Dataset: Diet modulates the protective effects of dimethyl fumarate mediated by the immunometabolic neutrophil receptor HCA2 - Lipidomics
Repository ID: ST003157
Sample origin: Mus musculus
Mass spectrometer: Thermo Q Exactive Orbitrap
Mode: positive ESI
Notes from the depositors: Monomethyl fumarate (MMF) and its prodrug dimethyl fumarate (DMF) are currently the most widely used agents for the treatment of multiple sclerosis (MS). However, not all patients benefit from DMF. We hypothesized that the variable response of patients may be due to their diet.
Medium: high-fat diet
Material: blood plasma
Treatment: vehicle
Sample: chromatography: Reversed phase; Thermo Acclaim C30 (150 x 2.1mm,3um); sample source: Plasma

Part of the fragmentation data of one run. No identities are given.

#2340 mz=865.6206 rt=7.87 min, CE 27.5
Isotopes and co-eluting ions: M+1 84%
strong (>30%): 91.9525 184.0746
medium (5-30%): 97.9460 330.7076 518.1348 638.4030 693.9786

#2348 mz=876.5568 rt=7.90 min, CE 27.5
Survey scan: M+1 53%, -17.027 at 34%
strong (>30%): 91.9491 95.0753 146.0716 276.0167 394.6521 532.4285
medium (5-30%): 68.9804 140.8641

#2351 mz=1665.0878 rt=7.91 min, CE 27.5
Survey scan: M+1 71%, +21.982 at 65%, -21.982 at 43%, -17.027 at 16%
strong (>30%): 184.0739
medium (5-30%): 125.0000 146.9818 621.4858 622.4899 623.4956 746.4821 805.5594
weak (<5%): 745.4798 806.5710

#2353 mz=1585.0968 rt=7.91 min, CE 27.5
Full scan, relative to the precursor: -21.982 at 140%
strong (>30%): 146.9823 184.0735 595.4733 596.4750 621.4855 645.4866 646.4909 745.4827
medium (5-30%): 620.4762 622.4939

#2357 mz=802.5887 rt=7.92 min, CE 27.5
strong (>30%): 86.0966 146.9821 184.0740 619.4709
medium (5-30%): 91.9518 597.4888 743.4581
weak (<5%): 188.0094 313.2740 516.1166

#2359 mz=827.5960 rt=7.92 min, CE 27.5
strong (>30%): 184.0739
medium (5-30%): 86.0970 91.9497 91.9546 146.9828 185.0775
weak (<5%): 163.0166 223.2079 237.1748 278.1183

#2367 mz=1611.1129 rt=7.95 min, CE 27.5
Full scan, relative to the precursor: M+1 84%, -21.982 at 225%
strong (>30%): 146.9823 621.4868 622.4903 645.4872 646.4911 745.4844
medium (5-30%): 746.4864 769.4778 804.5508 828.5487

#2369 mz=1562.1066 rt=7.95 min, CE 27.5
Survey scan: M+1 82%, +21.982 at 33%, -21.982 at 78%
strong (>30%): 184.0739
medium (5-30%): 146.9820 621.4875 622.4897
weak (<5%): 125.0001 595.4694 597.4850 720.4760 804.5497

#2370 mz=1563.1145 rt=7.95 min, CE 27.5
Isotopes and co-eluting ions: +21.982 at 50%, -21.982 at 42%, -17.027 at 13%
strong (>30%): 184.0739
weak (<5%): 185.0768

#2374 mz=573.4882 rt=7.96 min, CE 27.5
strong (>30%): 67.0546 81.0700 91.9494 91.9543 95.0860 109.1015 149.1356 188.0240 234.9232 526.7393

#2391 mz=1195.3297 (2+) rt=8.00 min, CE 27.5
strong (>30%): 621.4878 745.4803 804.5549
medium (5-30%): 599.5049 600.5098 622.4905 746.4857 805.5568
weak (<5%): 465.2405

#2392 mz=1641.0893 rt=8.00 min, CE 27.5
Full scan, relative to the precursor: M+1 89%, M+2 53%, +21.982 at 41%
strong (>30%): 184.0740
weak (<5%): 124.9997 185.0766

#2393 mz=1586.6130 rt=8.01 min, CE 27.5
strong (>30%): 146.9823 621.4877 745.4805 804.5538
medium (5-30%): 184.0739 198.0897 599.5060 622.4905 746.4822 805.5562

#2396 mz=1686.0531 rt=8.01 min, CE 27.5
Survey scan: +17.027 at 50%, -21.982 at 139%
strong (>30%): 146.9817 621.4886 622.4920 745.4844
medium (5-30%): 184.0741 645.4860 696.5031 731.3276 1159.4089 1542.3252

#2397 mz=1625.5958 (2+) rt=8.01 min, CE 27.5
strong (>30%): 621.4852 622.4891 645.4835 745.4787 746.4880 804.5530 805.5611
medium (5-30%): 512.6642 560.7719 2210.1709

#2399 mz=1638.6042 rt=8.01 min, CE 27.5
strong (>30%): 184.0740
weak (<5%): 124.9998

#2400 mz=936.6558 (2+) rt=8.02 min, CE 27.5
strong (>30%): 309.2796
medium (5-30%): 133.0864 310.2841 561.4576 709.0450 735.6464 760.5695 1148.2587 1409.2247 1505.4730

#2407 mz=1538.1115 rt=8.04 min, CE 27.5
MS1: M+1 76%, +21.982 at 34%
strong (>30%): 184.0740

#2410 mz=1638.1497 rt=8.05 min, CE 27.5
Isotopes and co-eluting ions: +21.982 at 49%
strong (>30%): 184.0739
medium (5-30%): 146.9823 621.4861
weak (<5%): 185.0771 745.4796 804.5551

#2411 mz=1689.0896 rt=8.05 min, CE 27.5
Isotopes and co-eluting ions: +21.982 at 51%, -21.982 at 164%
strong (>30%): 146.9822 621.4881 622.4918 745.4818
medium (5-30%): 184.0737 599.5062 709.5862 746.4835 804.5560 805.5651

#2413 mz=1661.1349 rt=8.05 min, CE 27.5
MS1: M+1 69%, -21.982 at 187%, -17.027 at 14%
strong (>30%): 146.9822 621.4868 695.5022 696.5044 745.4811 804.5555
medium (5-30%): 599.5009 622.4954 645.4950 746.4810

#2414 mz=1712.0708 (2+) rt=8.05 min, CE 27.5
strong (>30%): 621.4872 622.4909 745.4771 746.4891 804.5556 805.5548
medium (5-30%): 599.5035 929.5155 1024.3740 1270.8085

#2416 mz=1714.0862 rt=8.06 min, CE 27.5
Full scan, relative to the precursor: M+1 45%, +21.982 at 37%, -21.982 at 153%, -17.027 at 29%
strong (>30%): 146.9818 184.0738 286.9901 621.4939 622.4901 645.4892 646.4924 769.4791
medium (5-30%): 746.4808 828.5613

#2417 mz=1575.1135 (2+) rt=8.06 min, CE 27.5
strong (>30%): 345.4909 450.2717 470.3242 592.5821 622.4891 804.5463 974.8781 2516.0066 2553.0911

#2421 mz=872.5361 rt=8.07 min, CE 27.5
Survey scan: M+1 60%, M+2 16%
strong (>30%): 86.0967 146.9823 621.4874 745.4805
medium (5-30%): 91.9495 465.2397 599.5057 804.5542
weak (<5%): 69.0539

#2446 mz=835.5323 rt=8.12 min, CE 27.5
strong (>30%): 184.0739 185.0773
medium (5-30%): 86.0967 91.9538 186.0789

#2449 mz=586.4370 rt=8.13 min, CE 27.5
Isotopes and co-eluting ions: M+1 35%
strong (>30%): 474.3152 530.3808
medium (5-30%): 91.9510 362.1884 418.2527
weak (<5%): 60.0681 238.2938 339.3937 536.0385 539.3398

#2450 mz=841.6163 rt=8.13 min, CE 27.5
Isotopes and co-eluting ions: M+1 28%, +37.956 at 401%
strong (>30%): 91.9493 184.0737
medium (5-30%): 85.9866 89.0600 245.7934 492.8510

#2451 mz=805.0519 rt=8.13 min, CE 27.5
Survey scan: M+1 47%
strong (>30%): 146.9823 621.4874
medium (5-30%): 86.0967 184.0738 599.5051 622.4888 745.4815
weak (<5%): 81.0702 91.9535 95.0859

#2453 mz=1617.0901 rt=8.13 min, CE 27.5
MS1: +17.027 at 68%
strong (>30%): 184.0740
medium (5-30%): 118.1425 146.9818 422.6220 619.4801 621.4899 646.4949 758.5054 1013.9743

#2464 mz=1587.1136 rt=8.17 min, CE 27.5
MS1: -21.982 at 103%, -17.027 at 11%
strong (>30%): 146.9822 621.4865 622.4888 745.4777 804.5560
medium (5-30%): 458.9899 546.5684 746.4796 805.5691 1334.8799

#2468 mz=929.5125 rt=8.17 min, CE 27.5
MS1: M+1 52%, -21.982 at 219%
strong (>30%): 286.9912
medium (5-30%): 89.0599 91.9523 168.0165 217.9005 234.8111 305.6663 309.2787 614.4669 929.5096

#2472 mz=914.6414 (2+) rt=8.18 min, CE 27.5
strong (>30%): 309.2794
medium (5-30%): 133.0861 595.4722 621.4855 731.7796 770.2664 778.5446 914.6495 987.8809 1737.2177

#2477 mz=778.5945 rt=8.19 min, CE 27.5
strong (>30%): 86.0967 146.9823 595.4719
medium (5-30%): 184.0738 573.4885 719.4659
weak (<5%): 81.0701 91.9515 95.0859 313.2736

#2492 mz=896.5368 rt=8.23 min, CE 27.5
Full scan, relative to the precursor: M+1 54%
strong (>30%): 146.9825 645.4867
medium (5-30%): 86.0970 91.9515 120.0334 210.1492 309.2794 623.5039 769.4769 828.5405

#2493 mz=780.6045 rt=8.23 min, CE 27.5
strong (>30%): 184.0739
medium (5-30%): 86.0967 146.9822 597.4777
weak (<5%): 596.4731

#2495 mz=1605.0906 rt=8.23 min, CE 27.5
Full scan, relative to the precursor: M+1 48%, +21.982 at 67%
strong (>30%): 184.0738
medium (5-30%): 119.7782 125.0267 131.7669 146.9820 347.0829 621.4907 753.6793

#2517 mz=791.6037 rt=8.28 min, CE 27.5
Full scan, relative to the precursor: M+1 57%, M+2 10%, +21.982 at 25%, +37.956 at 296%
strong (>30%): 184.0740
weak (<5%): 86.0968 91.9507 146.9827

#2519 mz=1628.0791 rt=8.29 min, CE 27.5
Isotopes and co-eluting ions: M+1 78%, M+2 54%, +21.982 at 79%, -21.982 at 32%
strong (>30%): 146.9819 184.0739 595.4724 607.6988 618.5308 621.4918 829.9804 1012.1149 1323.4871 1424.4640

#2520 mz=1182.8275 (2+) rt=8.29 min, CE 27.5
strong (>30%): 468.7007 595.4754 596.4757 621.4904 688.2104 720.4661 960.7475 1035.6306
medium (5-30%): 392.9415 418.8768

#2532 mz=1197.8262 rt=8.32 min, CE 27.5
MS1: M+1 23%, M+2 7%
strong (>30%): 91.9545 219.1753 563.2296 564.2313 565.2356 566.2425 620.3004 676.3568 677.3604 733.4221

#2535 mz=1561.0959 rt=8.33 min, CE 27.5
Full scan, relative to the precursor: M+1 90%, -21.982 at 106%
strong (>30%): 146.9823 184.0739 595.4717 596.4752 621.4896 622.4947 719.4661
medium (5-30%): 745.4860 778.5377 805.5637

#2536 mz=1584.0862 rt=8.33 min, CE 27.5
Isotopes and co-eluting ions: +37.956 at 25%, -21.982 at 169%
strong (>30%): 146.9823 595.4720 645.4824 769.4789
medium (5-30%): 573.4892 644.5404 719.4689 768.5351 778.5429 828.5595

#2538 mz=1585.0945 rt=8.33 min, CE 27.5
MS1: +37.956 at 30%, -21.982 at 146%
strong (>30%): 146.9823 595.4727 596.4742 645.4811 646.4916 719.4686
medium (5-30%): 720.4732 770.4890 778.5425 828.5552

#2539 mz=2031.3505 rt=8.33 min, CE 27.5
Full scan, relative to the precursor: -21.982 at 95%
strong (>30%): 671.5020 795.4988
medium (5-30%): 146.9820 416.3325 422.2491 521.4866 537.0526 559.7037 672.5123 854.5720

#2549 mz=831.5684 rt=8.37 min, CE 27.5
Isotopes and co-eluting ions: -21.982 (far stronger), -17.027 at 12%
strong (>30%): 146.9823 184.0739 648.5032
medium (5-30%): 86.0967 87.1001 185.0773 626.5234 646.4871 647.4974 772.4874

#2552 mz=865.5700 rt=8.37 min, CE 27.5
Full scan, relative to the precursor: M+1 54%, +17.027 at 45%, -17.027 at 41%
strong (>30%): 91.9508 184.0742
medium (5-30%): 77.9751 89.0602 129.0799 145.1611 212.2128

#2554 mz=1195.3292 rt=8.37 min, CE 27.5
strong (>30%): 219.1749 563.2291 619.2918 675.3549 731.4171
medium (5-30%): 415.1758 729.2935 787.4781 843.5408 899.6075

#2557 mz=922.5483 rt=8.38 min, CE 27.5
strong (>30%): 71.0981 89.0601 91.9476 91.9538 94.9321 133.0866 146.9831 155.1503 257.0121 490.4939

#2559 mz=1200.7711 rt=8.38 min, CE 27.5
strong (>30%): 88.8642 91.9480 91.9545 425.1624 463.2615 645.4849 654.6021 1060.0901 1200.7714
medium (5-30%): 310.1129

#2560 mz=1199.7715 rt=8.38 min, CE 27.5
strong (>30%): 91.9518 1199.7681
medium (5-30%): 96.1298 359.3120

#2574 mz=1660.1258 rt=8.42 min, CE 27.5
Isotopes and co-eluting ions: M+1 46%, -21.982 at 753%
strong (>30%): 146.9814 184.0731 645.4926 646.4866 671.5051 672.5095 769.4881 1128.0667 1460.5133
medium (5-30%): 860.4929

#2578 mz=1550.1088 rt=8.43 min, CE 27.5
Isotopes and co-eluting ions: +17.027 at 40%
strong (>30%): 184.0739
weak (<5%): 124.9998

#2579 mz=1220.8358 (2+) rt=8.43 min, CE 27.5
strong (>30%): 184.0739 645.4850
medium (5-30%): 345.5614 601.1039 646.4935 769.4810 770.4871 828.5492 931.3916 1004.1044

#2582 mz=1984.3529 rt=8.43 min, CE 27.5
strong (>30%): 184.0739
medium (5-30%): 198.0897 420.2209 478.3302 482.7426 550.3297 666.4847 764.8015 1430.8582
weak (<5%): 624.5114

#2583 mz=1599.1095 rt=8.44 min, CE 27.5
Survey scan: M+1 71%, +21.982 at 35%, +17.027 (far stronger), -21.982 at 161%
strong (>30%): 184.0739 645.4906
medium (5-30%): 146.9814 438.6935 542.4971 646.4899 769.4820 779.9383 1199.1930 1260.1782

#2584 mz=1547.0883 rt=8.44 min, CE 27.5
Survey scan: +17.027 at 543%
strong (>30%): 184.0739
medium (5-30%): 185.0777 542.4973 642.2155 756.4855 1093.0864 1277.5836
weak (<5%): 210.6816 246.4234 251.7331

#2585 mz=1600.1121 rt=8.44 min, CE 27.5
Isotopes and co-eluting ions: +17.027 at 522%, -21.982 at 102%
strong (>30%): 184.0740 645.4850
medium (5-30%): 185.0767 529.0778 646.4914 841.5865 909.7115 1301.4772 1500.8195 1502.5530

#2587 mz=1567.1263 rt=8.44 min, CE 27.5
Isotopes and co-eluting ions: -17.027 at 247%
strong (>30%): 184.0738 666.4902
medium (5-30%): 185.0764 385.3409 539.5266 539.6220 542.4924 641.2567 645.4921 647.4939

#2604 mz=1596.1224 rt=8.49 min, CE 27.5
strong (>30%): 184.0739 542.4940 645.4850
medium (5-30%): 146.9819 453.2724 495.8551 666.4900 667.4891 828.5582 1021.7054

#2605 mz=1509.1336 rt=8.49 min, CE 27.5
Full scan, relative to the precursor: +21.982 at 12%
strong (>30%): 184.0740
weak (<5%): 125.0002

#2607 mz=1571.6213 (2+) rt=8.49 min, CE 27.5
strong (>30%): 542.4941 645.4871 666.4858 769.4805 806.5758 828.5534
medium (5-30%): 550.3339 646.4923 725.5554 829.5488

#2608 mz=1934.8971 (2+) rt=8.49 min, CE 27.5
strong (>30%): 542.4921 645.4872 646.4908 666.4861 725.5588 769.4799 828.5539 829.5571
medium (5-30%): 667.4889 770.4833

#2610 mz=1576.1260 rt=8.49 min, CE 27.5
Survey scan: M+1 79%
strong (>30%): 184.0739
weak (<5%): 124.9999 507.8429 806.5779

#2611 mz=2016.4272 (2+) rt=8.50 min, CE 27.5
strong (>30%): 806.5728 807.5743
medium (5-30%): 645.4980 646.4915 769.4841 808.5853 828.5541 829.5557 1107.7231 1612.1302

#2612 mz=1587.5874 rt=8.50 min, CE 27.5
strong (>30%): 184.0740
weak (<5%): 124.9998 185.0761 198.0893 550.3331

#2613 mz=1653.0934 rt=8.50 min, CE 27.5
strong (>30%): 184.0732 263.9956 316.7214 405.6998 459.6541 465.1921 500.9519 528.3667 550.3339 1125.3959

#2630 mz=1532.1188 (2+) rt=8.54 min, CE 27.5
strong (>30%): 542.4922 543.4955 645.4878 646.4908 666.4862 667.4895 725.5596 726.5622 769.4814 828.5542

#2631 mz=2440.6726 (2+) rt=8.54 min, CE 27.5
strong (>30%): 645.4882 769.4810 828.5552
medium (5-30%): 623.5087 646.4873 770.4832 829.5588 1634.0676
weak (<5%): 478.3335 513.2362

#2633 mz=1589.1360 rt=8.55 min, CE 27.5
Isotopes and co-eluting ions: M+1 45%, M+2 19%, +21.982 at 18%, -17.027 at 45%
strong (>30%): 184.0739
medium (5-30%): 185.0771
weak (<5%): 125.0002 198.0897

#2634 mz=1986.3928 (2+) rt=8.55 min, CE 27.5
strong (>30%): 645.4883 666.4849 769.4809 828.5551
medium (5-30%): 542.4932 623.5049 646.4911 725.5591 770.4805 829.5580

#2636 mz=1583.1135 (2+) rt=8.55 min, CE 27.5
strong (>30%): 542.4922 645.4880 666.4853 769.4805 828.5535
medium (5-30%): 646.4908 667.4827 725.5596 770.4847 829.5583

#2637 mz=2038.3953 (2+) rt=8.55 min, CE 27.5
strong (>30%): 645.4876 646.4905 769.4802 828.5533
medium (5-30%): 623.5073 647.4951 770.4838 829.5570 830.5607
weak (<5%): 771.4834

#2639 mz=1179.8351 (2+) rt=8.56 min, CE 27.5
strong (>30%): 542.4921 645.4875 666.4856 769.4808 828.5554
medium (5-30%): 646.4912 667.4888 725.5596 770.4815 829.5523

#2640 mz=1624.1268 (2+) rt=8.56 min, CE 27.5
strong (>30%): 645.4870 646.4910 769.4805 828.5521 829.5499
medium (5-30%): 478.3309 550.3335 623.5074 770.4871 806.5710

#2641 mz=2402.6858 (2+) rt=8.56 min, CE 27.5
strong (>30%): 542.4909 645.4894 646.4882 666.4869 671.5005 725.5583 769.4800 770.4841 828.5538 829.5588

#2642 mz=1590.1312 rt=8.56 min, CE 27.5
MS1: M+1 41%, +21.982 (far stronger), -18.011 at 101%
strong (>30%): 184.0740
medium (5-30%): 185.0779
weak (<5%): 125.0000 645.4861

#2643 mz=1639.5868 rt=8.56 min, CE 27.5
strong (>30%): 184.0739
medium (5-30%): 185.0773
weak (<5%): 125.0002

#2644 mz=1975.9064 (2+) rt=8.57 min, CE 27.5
strong (>30%): 542.4959 645.4870 646.4896 666.4797 725.5603 769.4778 770.4844 828.5585 829.5607
medium (5-30%): 667.4931

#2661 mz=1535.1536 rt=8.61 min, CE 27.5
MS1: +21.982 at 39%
strong (>30%): 184.0739
medium (5-30%): 185.0775
weak (<5%): 125.0004

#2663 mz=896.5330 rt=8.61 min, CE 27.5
strong (>30%): 146.9822 645.4877
medium (5-30%): 86.0967 91.9506 623.5009 769.4781 828.5535
weak (<5%): 513.2335 588.6747 880.1505

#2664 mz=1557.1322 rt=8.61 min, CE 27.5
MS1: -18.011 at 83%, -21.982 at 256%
strong (>30%): 146.9817 542.4921 543.4942 666.4841 667.4856 671.5037 672.5074 725.5631
medium (5-30%): 577.5656 701.5690

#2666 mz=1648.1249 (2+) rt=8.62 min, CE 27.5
strong (>30%): 645.4869 671.5012 769.4839 828.5531
medium (5-30%): 646.4925 672.5049 770.4791 795.4971 829.5569 854.5690

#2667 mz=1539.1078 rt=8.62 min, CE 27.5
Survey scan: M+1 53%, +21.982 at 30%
strong (>30%): 184.0739
medium (5-30%): 185.0779
weak (<5%): 125.0005

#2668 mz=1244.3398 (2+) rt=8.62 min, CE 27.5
strong (>30%): 645.4874 671.5046 769.4807 828.5540
medium (5-30%): 646.4918 672.5058 770.4859 795.4939 829.5632 854.5733

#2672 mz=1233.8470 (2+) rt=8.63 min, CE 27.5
strong (>30%): 184.0740 645.4931 646.4924 647.4991 671.5052 770.4882 828.5503
medium (5-30%): 587.2286 769.4828 1059.6381

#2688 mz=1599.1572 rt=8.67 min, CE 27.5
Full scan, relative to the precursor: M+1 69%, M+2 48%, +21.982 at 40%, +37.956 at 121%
strong (>30%): 184.0739
medium (5-30%): 645.4881
weak (<5%): 146.9817 185.0771 542.4910 666.4869 671.4998 769.4800

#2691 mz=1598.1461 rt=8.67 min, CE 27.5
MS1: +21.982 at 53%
strong (>30%): 184.0739
medium (5-30%): 146.9819 577.5651 645.4927
weak (<5%): 198.0902

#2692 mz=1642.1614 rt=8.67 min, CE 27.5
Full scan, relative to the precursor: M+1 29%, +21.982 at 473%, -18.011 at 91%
strong (>30%): 184.0739
medium (5-30%): 146.9821 185.0766 577.5684 645.4923 646.4885 760.6349 1171.7108
weak (<5%): 186.0786 816.3992

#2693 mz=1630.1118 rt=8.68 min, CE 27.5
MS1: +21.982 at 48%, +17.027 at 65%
strong (>30%): 184.0739
medium (5-30%): 146.9820 185.0774 577.5679 645.4913 671.5052 701.5634 1350.9448
weak (<5%): 681.0753 828.5628

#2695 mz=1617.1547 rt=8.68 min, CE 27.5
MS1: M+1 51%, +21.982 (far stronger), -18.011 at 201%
strong (>30%): 184.0740
medium (5-30%): 146.9820 185.0773 186.0776 542.4901 645.4917 666.4879 671.5095 672.5063 1100.0823

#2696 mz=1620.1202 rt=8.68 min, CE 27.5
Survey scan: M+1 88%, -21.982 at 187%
strong (>30%): 146.9815 184.0741 577.5675 631.5060 645.4866 646.4935 755.4954 769.4862 814.5834
medium (5-30%): 578.5608

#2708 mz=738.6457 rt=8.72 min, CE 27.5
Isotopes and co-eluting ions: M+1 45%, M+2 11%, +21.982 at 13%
strong (>30%): 184.0740
weak (<5%): 86.0967

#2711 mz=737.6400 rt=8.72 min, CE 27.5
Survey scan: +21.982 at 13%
strong (>30%): 184.0740
weak (<5%): 86.0967

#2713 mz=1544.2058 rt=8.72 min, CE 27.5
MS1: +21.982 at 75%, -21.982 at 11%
strong (>30%): 184.0740
medium (5-30%): 577.5650
weak (<5%): 125.0000 146.9819 578.5691 701.5593 702.5605

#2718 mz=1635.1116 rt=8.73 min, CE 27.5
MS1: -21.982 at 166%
strong (>30%): 146.9821 645.4890 646.4922 769.4734
medium (5-30%): 184.0744 577.5648 701.5578 770.4824 828.5555 829.5523

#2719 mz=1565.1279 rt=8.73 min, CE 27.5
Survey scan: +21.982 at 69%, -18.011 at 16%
strong (>30%): 184.0739
medium (5-30%): 185.0773

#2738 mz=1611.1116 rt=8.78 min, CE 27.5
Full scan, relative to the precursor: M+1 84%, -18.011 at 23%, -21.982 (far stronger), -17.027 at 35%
strong (>30%): 146.9818 184.0735 621.4875 622.4886 645.4902 646.4936 745.4785
medium (5-30%): 629.9791 769.4816 804.5499

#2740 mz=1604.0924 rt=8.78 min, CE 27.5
strong (>30%): 184.0739
medium (5-30%): 185.0772 198.0894 310.1781 331.8242 478.3309 526.3337 544.3721 621.4896 684.5507

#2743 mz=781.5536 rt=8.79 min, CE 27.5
strong (>30%): 184.0740
medium (5-30%): 86.0967
